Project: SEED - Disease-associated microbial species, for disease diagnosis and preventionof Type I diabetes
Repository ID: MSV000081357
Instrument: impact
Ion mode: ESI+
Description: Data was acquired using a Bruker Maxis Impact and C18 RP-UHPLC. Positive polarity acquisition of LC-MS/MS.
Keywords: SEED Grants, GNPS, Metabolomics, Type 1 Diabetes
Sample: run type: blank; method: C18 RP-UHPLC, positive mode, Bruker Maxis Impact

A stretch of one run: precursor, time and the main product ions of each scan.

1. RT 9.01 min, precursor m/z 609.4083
peakList <- data.frame(mzs = c(158.9665, 261.1281, 265.1455, 311.2913, 337.1068, 574.3822, 575.9014, 600.4133, 606.4091, 606.8684, 607.3951, 607.4171, 607.9064, 609.4091),
  intensities = c(6, 14, 4, 15, 7, 7, 5, 4, 10, 4, 17, 20, 6, 100))

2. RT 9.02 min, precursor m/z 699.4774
peakList <- data.frame(mzs = c(117.0910, 447.2912, 563.3719, 697.4583, 699.4773),
  intensities = c(1, 1, 1, 1, 100))

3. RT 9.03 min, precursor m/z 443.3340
peakList <- data.frame(mzs = c(109.1015, 179.0681, 187.1482, 240.9192, 315.0965, 333.1071, 389.1736, 440.5094, 441.3690, 441.5172, 443.3334),
  intensities = c(3, 4, 3, 3, 7, 5, 4, 7, 8, 3, 100))

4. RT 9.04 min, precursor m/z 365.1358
peakList <- data.frame(mzs = c(90.9774, 158.9631, 226.9476, 243.0984, 365.1345),
  intensities = c(22, 19, 4, 6, 100))

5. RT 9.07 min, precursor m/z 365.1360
peakList <- data.frame(mzs = c(90.9773, 105.0327, 158.9635, 243.1007, 365.1353),
  intensities = c(28, 9, 12, 9, 100))

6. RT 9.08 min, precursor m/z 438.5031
peakList <- data.frame(mzs = c(121.1002, 214.2505, 438.5031),
  intensities = c(2, 2, 100))

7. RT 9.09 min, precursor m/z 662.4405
peakList <- data.frame(mzs = c(95.0869, 211.0921, 337.1013, 351.2164, 365.1428, 505.3532, 599.4307, 621.4106, 658.4862, 658.9279, 659.4379, 659.5040, 659.9272, 660.4443, 660.5084, 660.8877, 662.4415),
  intensities = c(2, 2, 2, 2, 3, 3, 22, 4, 3, 19, 26, 38, 5, 7, 11, 2, 100))

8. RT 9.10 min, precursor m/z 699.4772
peakList <- data.frame(mzs = c(115.0755, 186.1241, 349.1837, 389.2513, 447.2896, 505.3275, 621.4252, 696.4700, 696.9515, 697.4649, 697.8185, 697.9650, 699.4769),
  intensities = c(1, 1, 2, 1, 1, 1, 1, 1, 1, 5, 1, 3, 100))

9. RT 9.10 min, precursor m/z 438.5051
peakList <- data.frame(mzs = c(421.3411, 438.5030),
  intensities = c(2, 100))

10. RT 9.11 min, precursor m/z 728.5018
peakList <- data.frame(mzs = c(599.4326, 724.9671, 725.1569, 725.4970, 725.8333, 725.9752, 726.1693, 726.5036, 726.8363, 728.4996),
  intensities = c(2, 19, 4, 83, 100, 5, 67, 35, 14, 76))

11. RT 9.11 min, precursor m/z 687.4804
peakList <- data.frame(mzs = c(115.0754, 117.0918, 185.1168, 311.1788, 387.2366, 389.2502, 445.2738, 447.3011, 619.4020, 621.4108, 661.4518, 661.9512, 683.9184, 684.4523, 684.8587, 684.9572, 685.4581, 685.7526, 685.9601),
  intensities = c(12, 6, 3, 3, 5, 4, 5, 3, 3, 3, 4, 5, 4, 100, 3, 64, 36, 6, 15))

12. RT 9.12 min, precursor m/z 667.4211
peakList <- data.frame(mzs = c(90.9772, 143.1056, 599.4271, 600.4296, 601.4272, 621.4084, 622.4134, 663.4617, 663.9473, 664.4711, 665.4583),
  intensities = c(4, 5, 100, 38, 5, 17, 6, 9, 9, 25, 40))
